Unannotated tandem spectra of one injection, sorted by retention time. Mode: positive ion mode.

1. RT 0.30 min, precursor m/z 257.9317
241.1130[100],216.9313[72],240.0323[57],239.2433[35],213.0733[28]
56.9738[23],214.0122[22],185.1068[21],221.1849[21],156.0750[20]

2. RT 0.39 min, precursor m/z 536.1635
281.0503[100],299.0606[63],149.0447[44],415.0359[35],147.0655[20]
344.9753[19],221.0838[17],326.9649[11],359.0283[10],341.0173[10]

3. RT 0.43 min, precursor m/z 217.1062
199.1233[100],154.9994[88],173.0158[65],176.0481[23],110.9912[13]
183.1100[12],172.1749[11],156.9339[11],175.1140[7],129.1205[7]

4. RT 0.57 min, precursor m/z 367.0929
308.9707[100],349.2827[37],340.1573[24],350.3211[8],293.2207[6]
247.2500[6],279.1170[6],254.1763[6],331.1154[5],213.2052[5]

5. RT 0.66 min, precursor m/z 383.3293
383.3290[100],365.1635[88],247.2520[57],322.9147[40],366.1196[29]
325.0173[22],197.8979[19],285.1042[18],193.0027[15],299.1587[15]

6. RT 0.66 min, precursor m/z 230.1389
188.0939[100],212.1050[89],213.2102[48],170.1370[39],185.1503[20]
160.0336[17],117.8956[14],155.0522[8],158.0451[7],187.0696[5]

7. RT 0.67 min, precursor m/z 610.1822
355.0695[100],221.0852[22],415.0348[10],281.0506[10],299.0609[10]
266.9998[8],400.9811[7],285.0126[7],367.7313[6],100.9370[6]

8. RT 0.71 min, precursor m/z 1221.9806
1191.2296[100],1203.7351[94],1087.1011[58],1136.1252[32],1146.5654[16]

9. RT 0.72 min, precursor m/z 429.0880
340.9836[100],318.8038[63],410.9531[27],208.8889[14],358.8998[13]
369.0865[11],387.4170[8],346.9814[7],370.9129[7],342.0447[5]

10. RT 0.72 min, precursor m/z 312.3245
312.3257[100],271.1654[4],226.9021[3],128.9528[2],272.1001[2]
115.8912[2],223.8838[2],135.8358[2],104.9948[2],143.0213[1]

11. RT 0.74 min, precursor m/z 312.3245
295.0994[100],294.2777[73],254.2057[33],141.0184[20],164.9523[19]
270.8977[19],251.9439[14],194.2474[13],267.2049[13],284.2848[10]

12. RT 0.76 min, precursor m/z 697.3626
679.9307[100],323.3026[96],340.0430[57],612.9997[48],653.8976[34]
638.9420[33],675.4153[31],652.9599[29],611.9037[27],654.9370[25]

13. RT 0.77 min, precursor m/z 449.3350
431.1694[100],433.0281[70],404.9814[56],432.2261[43],389.1764[42]
363.7208[29],403.2226[28],404.2477[27],142.1441[26],366.9394[19]

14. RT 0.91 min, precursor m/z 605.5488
587.5325[100],578.8768[82],545.1016[72],545.8323[69],563.6826[66]
265.2457[61],565.5371[57],520.8085[36],576.0739[36],542.9232[35]

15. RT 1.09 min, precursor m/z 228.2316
211.1789[100],210.1295[56],175.1933[25],193.2266[19],168.9001[19]
186.0744[16],150.1455[10],120.0091[10],169.9770[10],128.0180[8]

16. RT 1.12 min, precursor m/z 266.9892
249.3110[100],231.2307[24],169.1360[16],203.2005[12],211.1485[11]
206.8969[10],120.8314[10],250.0410[9],113.0589[7],183.1083[6]

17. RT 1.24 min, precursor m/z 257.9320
217.0125[100],241.2726[67],234.9077[65],199.0161[32],198.2050[31]
223.2641[27],175.2076[23],216.1332[19],229.2803[19],177.9540[18]

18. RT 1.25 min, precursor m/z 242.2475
225.1254[100],224.1883[76],197.9364[45],196.9759[26],199.0338[26]
181.0482[22],206.1382[18],109.0093[16],182.0895[15],214.0867[13]

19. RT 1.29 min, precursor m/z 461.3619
444.0757[100],443.0521[79],402.0226[50],155.1590[46],85.0982[39]
401.0039[37],419.8309[36],289.2969[34],416.9989[29],363.2923[27]

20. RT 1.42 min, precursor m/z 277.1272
259.2700[100],203.1238[47],260.1628[38],231.0031[32],217.1936[26]
220.8895[23],235.9109[23],179.1084[21],147.0548[18],242.1291[18]

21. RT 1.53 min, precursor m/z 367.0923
308.9359[100],349.3632[52],340.1711[29],105.1147[7],339.2519[6]
306.9517[6],293.1474[6],212.2144[6],313.3299[5],233.1634[5]

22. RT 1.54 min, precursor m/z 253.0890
235.1645[100],217.2421[37],195.0563[26],236.3001[20],207.1878[17]
175.0077[11],137.0945[10],129.0850[8],95.0618[6],125.0681[6]

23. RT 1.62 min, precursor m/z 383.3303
365.2918[100],247.2903[74],327.1365[26],322.9734[23],347.1832[23]
195.0419[22],339.0096[20],357.1285[19],300.9819[17],259.2585[14]

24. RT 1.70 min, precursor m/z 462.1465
446.1263[100],444.9083[24],420.1164[9],421.0006[9],436.9788[7]
422.0597[7],418.8403[6],410.3428[5],403.9530[4]

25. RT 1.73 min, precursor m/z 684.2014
429.1597[100],355.3219[12],341.0991[11],639.8215[10],221.1213[8]
648.7086[7],625.2384[7],621.8664[6],599.7922[6],640.9211[6]

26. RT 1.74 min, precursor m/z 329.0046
252.9702[100],251.0042[48],174.9581[13],269.1869[10],177.1182[7]
255.2425[4],209.1539[4]

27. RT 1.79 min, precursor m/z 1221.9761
1116.1725[100],1090.3483[66],1121.4431[54],540.0549[45],1185.8494[42]
878.0879[41],1087.4984[41],1150.4512[39],1142.5261[39],1163.0198[36]

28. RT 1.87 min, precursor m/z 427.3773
269.1992[100],287.2248[30],315.3057[26],129.0108[10],367.1985[8]
185.1194[7],328.9206[4],111.0402[4]

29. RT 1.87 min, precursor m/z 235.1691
217.1364[100],109.0318[10],177.0111[9],189.2223[8],135.0712[8]
121.0587[8],179.1056[8],98.0948[5],175.8410[5],119.0252[5]

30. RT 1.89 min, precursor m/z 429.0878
340.9976[100],318.9400[49],411.2181[18],359.0144[13],412.2166[8]
320.0422[7],386.0759[7],209.0200[6],345.0104[6],370.9423[6]

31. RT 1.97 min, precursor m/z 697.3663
679.2133[100],680.5226[82],654.1517[52],557.6891[40],582.8768[35]
661.6727[32],586.8771[31],661.0336[29],637.1201[29],512.5952[28]

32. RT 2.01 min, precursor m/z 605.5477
587.8635[100],265.2298[95],605.5461[83],520.9468[76],247.1623[56]
551.0059[52],587.0375[45],341.3281[43],519.9386[43],544.0068[42]

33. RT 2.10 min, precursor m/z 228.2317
210.1386[100],211.2138[64],169.0575[36],148.0274[32],170.1192[32]
193.0359[31],97.1338[28],168.1298[18],116.1061[17],125.1378[13]

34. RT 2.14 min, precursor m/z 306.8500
289.2774[100],249.0171[69],263.1813[31],261.1255[24],224.9742[23]
271.3019[15],141.9053[14],208.9710[14],231.0473[14],163.1825[14]

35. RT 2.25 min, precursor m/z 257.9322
241.2839[100],216.0277[21],240.1069[21],229.9924[16],216.9912[14]
236.0506[12],134.0185[12],239.1931[12],217.8618[11],199.0011[10]

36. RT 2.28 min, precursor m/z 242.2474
225.1102[100],224.1288[71],197.9593[60],201.8180[27],197.0850[23]
200.0756[18],226.1281[16],207.1653[14],125.1059[14],156.9637[12]

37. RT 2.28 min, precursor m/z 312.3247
312.3258[100],271.1660[6],128.9532[5],226.9070[2],217.0703[2]
148.0243[2],218.7637[2],189.2401[2],273.1562[2],202.1451[2]

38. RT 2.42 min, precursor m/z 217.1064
173.0656[100],154.9901[97],199.0146[81],175.9018[79],129.0215[22]
200.0132[12],157.0226[12],158.0197[9],174.9237[8],130.0471[5]

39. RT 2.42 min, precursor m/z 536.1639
281.0509[100],299.0609[88],415.0366[58],149.0445[37],147.0657[16]
326.9651[15],344.9767[12],223.0638[12],359.0280[10],221.0830[8]

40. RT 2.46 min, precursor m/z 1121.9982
982.2559[100],1077.5748[88],1062.7397[76],1036.9543[66],1040.6947[66]
1060.6469[53],1043.9257[52],1104.8058[51],884.5485[47],1086.8073[32]

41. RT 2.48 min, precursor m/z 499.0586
481.0426[100],438.9656[73],455.0293[35],413.9770[30],343.0220[25]
323.1477[24],367.3260[15],123.0462[14],426.9630[13],421.0614[13]

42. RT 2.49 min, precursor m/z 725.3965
707.5155[100],708.4310[77],681.5394[64],333.3188[46],688.8951[46]
626.7020[45],474.3416[36],640.0212[31],611.8358[27],575.6396[26]

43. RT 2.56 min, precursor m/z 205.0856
187.0482[100],135.0828[92],147.0213[27],176.9951[24],144.9675[19]
151.9913[19],109.1422[16],105.0685[14],141.1257[12],123.0124[12]

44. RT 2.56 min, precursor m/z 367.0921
309.0699[100],340.1534[52],349.1945[32],159.1182[8],331.3577[7]
285.3202[5],306.8692[5],164.8629[5],350.1886[5],313.2002[4]

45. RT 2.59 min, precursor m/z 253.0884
235.1801[100],217.2711[26],193.1289[18],179.1834[17],207.2147[15]
197.1420[13],151.1692[12],195.0769[10],177.0167[9],236.2148[9]

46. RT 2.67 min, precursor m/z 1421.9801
1244.1331[100],1403.9891[46],1193.6307[31],658.2903[29],1324.3080[29]
1376.6351[23]

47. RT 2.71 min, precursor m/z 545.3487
536.7280[100],527.4826[94],528.5038[39],537.5627[18],446.9565[16]
425.2562[16],501.3381[15],403.2744[12],526.3303[12],513.6919[11]

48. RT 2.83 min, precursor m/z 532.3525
375.1718[100],431.2339[88],487.2969[34],532.3545[7],319.1086[4]

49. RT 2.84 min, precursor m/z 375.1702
319.1091[100],375.1720[58],263.0467[45]

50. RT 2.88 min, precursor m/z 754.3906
268.0518[100],737.5999[36],736.8360[14],719.2887[10]

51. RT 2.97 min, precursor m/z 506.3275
377.1777[100],376.1750[65],433.2402[50],432.2368[17],489.3038[13]
375.1693[10],320.1122[9],321.1137[6]

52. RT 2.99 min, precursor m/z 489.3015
377.1777[100],376.1750[57],433.2403[43],375.1720[12],432.2372[11]
320.1108[7],489.3054[5]

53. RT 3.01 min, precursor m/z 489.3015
433.2662[100],432.3257[35],377.1963[12],376.2001[8]

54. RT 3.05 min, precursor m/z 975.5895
488.3958[100],487.3718[61],489.3817[57],376.2304[54],375.2062[46]
432.2934[42],431.2893[35],377.1812[21],433.3040[21],319.1115[13]

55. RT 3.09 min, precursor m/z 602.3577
585.3257[100],584.5427[68],567.3351[62],487.3123[59],546.3474[38]
545.2977[16],268.0958[15],590.5780[12],593.8422[11],566.2800[10]

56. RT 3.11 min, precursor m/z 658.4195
487.3480[100],172.0935[39],602.3624[32],601.3650[9],431.2113[7]
155.0314[6],641.4593[5]

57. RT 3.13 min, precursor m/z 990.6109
973.7632[100],972.8182[40],488.4799[18],955.5016[17],979.2150[14]
937.6822[10],431.2552[10],375.2741[9],319.1064[9],938.4425[8]

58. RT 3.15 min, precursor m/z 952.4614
935.7960[100],605.6265[37],934.8633[34],651.5690[33],653.6805[26]
917.5472[24],607.7571[13],606.7732[13],504.4732[11],487.4250[8]

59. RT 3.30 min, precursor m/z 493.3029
437.3266[100],411.1053[10],438.3521[8],345.0298[5],476.4494[5]
436.3684[4]

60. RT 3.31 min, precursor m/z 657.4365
493.1117[100],545.1956[27],601.2583[17],544.1941[14],181.0260[12]
314.1220[12],370.1855[11],313.1187[10],371.1882[9],128.9533[9]

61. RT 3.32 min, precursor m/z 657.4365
601.2892[100],575.0933[98],493.1649[28],600.3572[22],576.1052[20]
171.0222[11],597.2923[8],509.1696[7],545.3871[7],544.6523[5]

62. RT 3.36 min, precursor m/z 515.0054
186.9950[100],268.9981[50],104.9920[32],441.2443[8],383.2051[7]
311.1837[4]

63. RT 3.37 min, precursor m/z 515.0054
433.0321[100],383.3228[20],351.0446[15],455.3828[15],441.2842[14]
427.3942[10],367.3102[9],457.1702[7],269.0148[5],311.3621[5]

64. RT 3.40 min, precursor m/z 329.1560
255.1139[100],197.0250[52],195.0228[30],136.9731[26],181.0535[23]
122.9209[19],183.0823[19],252.9841[12],269.1219[10],311.2707[7]

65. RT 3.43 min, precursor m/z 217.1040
200.0896[100],199.1319[56],173.1080[48],154.9186[27],143.0903[9]
157.0998[7],172.1225[6],175.0970[6],169.0241[5],182.1892[5]

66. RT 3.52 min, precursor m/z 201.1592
74.1028[100],183.1513[79],138.0870[68],171.1100[39],184.1594[37]
156.1971[30],168.1287[24],102.0570[22],173.2110[13],153.1414[12]

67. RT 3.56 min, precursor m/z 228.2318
211.1800[100],210.2310[47],169.0095[22],193.1337[21],196.0963[12]
182.0447[12],174.1141[11],170.1004[10],208.1837[9],158.0876[6]

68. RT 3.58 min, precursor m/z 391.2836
148.9588[100],279.1649[96],113.1050[31],167.0318[27],71.0953[10]
347.2248[9],373.3220[8],261.0467[8],374.2000[5]

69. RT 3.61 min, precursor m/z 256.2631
196.1177[100],239.1056[67],238.0330[48],195.2162[16],220.2014[14]
221.2353[9],186.1850[7],182.1795[6],123.0491[6],210.0164[6]

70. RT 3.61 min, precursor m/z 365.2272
203.0519[100],185.0418[73],284.8700[36],128.9544[29],194.0230[26]
204.0563[24]

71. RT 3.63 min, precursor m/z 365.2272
347.1616[100],185.0510[54],203.0740[47],275.0334[28],178.1131[28]
279.9765[20],332.9052[18],334.7777[16],306.1334[14],356.9377[14]

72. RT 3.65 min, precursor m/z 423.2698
405.2782[100],292.2865[66],414.9534[54],338.1626[46],406.3242[44]
365.4030[43],347.2162[39],249.1530[39],324.9045[38],380.7921[36]

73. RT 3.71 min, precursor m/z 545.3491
536.1887[100],527.6111[94],526.9425[83],528.2512[69],487.9740[49]
487.3166[48],460.1784[44],519.1480[36],486.3149[36],171.1295[29]

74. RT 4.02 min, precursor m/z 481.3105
405.2001[100],423.2949[88],472.9674[86],369.1560[71],463.1804[68]
387.2110[60],397.2551[35],464.3380[28],157.0902[24],295.0734[23]

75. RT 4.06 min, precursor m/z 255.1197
181.0396[100],237.1695[81],195.1123[62],122.9794[60],136.9968[28]
197.1041[22],140.1617[18],199.0534[17],238.2282[15],219.1186[14]

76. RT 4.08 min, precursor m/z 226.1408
208.0676[100],194.0643[51],209.0817[26],198.1285[5]

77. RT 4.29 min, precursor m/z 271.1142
197.1414[100],253.2045[54],139.0296[45],225.1727[41],137.0443[29]
183.0775[21],181.0670[15],122.9939[15],113.0301[13],171.1473[11]

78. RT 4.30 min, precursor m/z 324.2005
289.1801[100],307.1896[63],306.2305[54],306.2030[46],305.2206[41]
210.1105[23],194.1148[22],233.1520[22],107.8845[17],119.0869[17]

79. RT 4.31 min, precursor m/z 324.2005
306.2183[100],307.2319[78],290.3336[24],289.2173[22],267.0805[21]
308.2047[20],193.1071[15],288.1969[14],305.2684[9],264.1883[9]

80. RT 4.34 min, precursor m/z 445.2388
371.2110[100],313.2076[77],385.3441[67],195.0378[59],253.1059[58]
429.0578[52],181.0775[28],311.1913[24],255.2320[23],427.3093[16]

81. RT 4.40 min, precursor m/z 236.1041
159.0420[100],138.0898[75],218.2167[27],219.1573[26],207.2003[4]
194.1463[4]

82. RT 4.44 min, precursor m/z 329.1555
255.0670[100],197.0284[48],195.0364[26],136.9427[26],182.9875[25]
180.9710[17],122.9560[13],269.1316[12],311.1762[10],253.0112[9]

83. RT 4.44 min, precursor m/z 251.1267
233.1168[100],205.1221[78],251.1251[63],149.0595[44],193.0832[15]
123.0803[11],120.0806[6],129.0544[4],191.1430[4]

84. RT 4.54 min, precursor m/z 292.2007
275.1706[100],274.1853[61],257.0640[36],209.0743[26],170.0884[20]
143.0476[11],239.1361[9],180.1546[8],184.0416[6],215.1361[5]

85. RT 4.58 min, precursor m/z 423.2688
347.1978[100],365.1220[89],405.3183[45],329.1946[22],363.2371[20]
406.4773[15],414.8334[13],213.0505[12],215.0035[11],295.1808[11]

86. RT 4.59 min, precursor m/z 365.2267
320.1964[100],174.1486[44],307.1503[12],347.1822[6],277.1761[6]
221.1165[5]

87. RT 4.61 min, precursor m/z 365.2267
320.1980[100],347.2677[30],174.0800[16],307.2672[16],348.2524[11]
305.2010[9],250.9196[8],277.2116[5],237.1585[4]

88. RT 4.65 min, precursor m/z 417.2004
399.2609[100],329.2814[71],400.2794[55],308.2694[40],359.1990[40]
255.1228[27],385.1601[25],197.0131[22],357.1765[22],343.2215[18]

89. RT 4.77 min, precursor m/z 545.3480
527.4373[100],471.3387[78],485.3470[55],528.3785[31],179.1282[28]
295.2513[26],429.4137[26],411.3807[26],427.1815[24],237.1293[24]

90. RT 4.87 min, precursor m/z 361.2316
343.2033[100],269.1364[21],253.1188[20],344.2346[20],303.1808[16]
268.2228[15],252.0237[14],197.0139[11],271.1835[10],221.0387[10]

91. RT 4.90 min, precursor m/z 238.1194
156.0870[100],180.0381[29],221.1006[20],220.1607[10],203.1884[8]

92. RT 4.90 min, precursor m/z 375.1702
319.1088[100],375.1716[58],263.0464[44]

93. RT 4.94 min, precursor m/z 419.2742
374.2684[100],401.2949[88],275.2359[48],361.2683[45],363.2321[39]
402.3038[36],334.3238[32],317.2743[26],359.2827[24],127.0493[23]

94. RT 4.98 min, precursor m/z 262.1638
245.1330[100],244.2736[85],227.1918[53],234.1900[20],113.1214[20]
243.2823[19],173.1861[17],190.9960[12],216.1385[10],246.1855[10]

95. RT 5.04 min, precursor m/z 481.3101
405.2741[100],423.2823[88],387.2089[48],463.3172[47],369.2154[33]
157.0082[29],215.1310[16],421.3600[16],464.3260[11],181.0883[10]

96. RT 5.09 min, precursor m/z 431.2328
319.1087[100],375.1716[56],263.0463[54],98.9838[15]

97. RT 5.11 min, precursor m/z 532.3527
375.1715[100],431.2336[89],487.2964[33],532.3547[6]

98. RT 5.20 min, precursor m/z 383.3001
309.1667[100],251.1253[86],323.1817[49],195.0987[36],325.2486[32]
193.0832[29],295.1509[23],181.0833[18],137.0572[18],123.0413[14]

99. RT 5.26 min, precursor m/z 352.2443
334.1820[100],335.2431[67],194.1409[22],294.2493[19],292.2421[18]
250.1164[16],320.2043[13],307.2614[12],222.0926[11],208.1465[11]

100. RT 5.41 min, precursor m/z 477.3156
459.3054[100],419.2419[72],460.2808[55],378.2619[35],401.2323[27]
383.3328[20],421.3185[17],367.1678[17],365.3003[13],445.2841[12]

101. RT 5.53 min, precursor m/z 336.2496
318.2428[100],319.2466[28],273.2841[6],276.1722[6],304.3333[5]
308.2686[5],220.2292[4]

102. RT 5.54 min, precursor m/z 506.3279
377.1775[100],376.1746[69],433.2397[52],432.2363[12],489.3044[11]
375.1710[10],320.1142[8],321.1148[7]

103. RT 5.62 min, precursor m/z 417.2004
399.3430[100],400.2724[45],357.2366[28],372.2318[27],359.2825[21]
385.2509[20],371.3175[18],343.3253[15],370.3622[15],375.1136[14]

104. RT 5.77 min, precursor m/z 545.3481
471.3336[100],429.3974[58],527.2614[51],413.3931[50],295.2313[47]
485.3409[43],411.3418[40],353.3034[38],528.0616[33],487.4836[30]

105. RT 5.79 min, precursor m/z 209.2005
191.0728[100],149.0114[37],122.9676[30],192.0484[11],151.1433[10]
135.1112[10],167.1012[7],173.1813[7],181.1991[6],113.0517[5]

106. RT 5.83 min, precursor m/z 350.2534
292.2604[100],332.2740[66],224.2258[30],220.1561[26],266.2849[16]
234.1385[14],333.2940[14],262.2571[12],250.2094[10],194.1538[8]

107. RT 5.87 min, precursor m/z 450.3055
392.3073[100],432.3270[32],433.3620[21],391.4165[12],441.7962[9]
394.1550[9],387.1812[7],374.2923[7],362.2487[7],415.2439[7]

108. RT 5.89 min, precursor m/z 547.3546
487.3254[100],529.4012[59],530.3759[22],538.5805[15],488.5395[11]
462.2081[10],353.3347[9],471.3701[9],520.7029[8],515.4855[7]

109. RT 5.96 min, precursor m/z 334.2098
316.2272[100],251.1523[19],250.1292[9],317.2925[9],315.2149[5]
260.1718[5]

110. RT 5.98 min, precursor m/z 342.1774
324.3205[100],325.2393[90],297.1962[35],307.2644[32],310.3409[20]
279.1474[18],90.9795[17],326.0296[17],172.0554[15],220.0421[13]

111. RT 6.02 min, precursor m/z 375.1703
319.1089[100],375.1718[58],263.0465[44]

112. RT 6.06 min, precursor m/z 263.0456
245.2117[100],148.9913[42],235.1649[29],205.1398[21],189.1276[20]
217.1600[15],203.1998[13],123.1295[10],187.1500[10],227.2362[10]

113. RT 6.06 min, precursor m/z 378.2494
360.2277[100],292.2014[40],332.2333[5],304.2019[5],322.1183[5]

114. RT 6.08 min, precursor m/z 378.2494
292.2481[100],360.3154[79],361.2334[18],322.1947[8],321.2382[5]

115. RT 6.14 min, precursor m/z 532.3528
375.1716[100],431.2337[89],487.2966[33],532.3540[6]

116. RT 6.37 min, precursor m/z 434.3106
376.2979[100],333.3440[40],416.2458[34],378.2834[19],389.3412[18]
377.2192[16],417.3864[15],345.2605[10],374.3485[7],315.3851[5]

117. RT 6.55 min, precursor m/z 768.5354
393.2873[100],392.3676[60],292.2383[35],376.2993[33],377.3282[28]
670.6932[23],293.2921[23],487.3936[18],751.6219[16],531.4509[14]

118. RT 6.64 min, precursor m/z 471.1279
453.3713[100],411.3646[93],413.3626[56],339.3312[47],397.4082[47]
454.3653[45],194.9642[37],452.4402[34],353.2539[32],281.2376[25]

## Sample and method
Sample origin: Homo sapiens
Acquired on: LTQ Orbitrap Velos
Treatment: MERS-CoV delta35 mutant infection
Material: Calu-3 2B4 cells
Time: 7 hours
Method: lipidomics, positive mode
Dataset: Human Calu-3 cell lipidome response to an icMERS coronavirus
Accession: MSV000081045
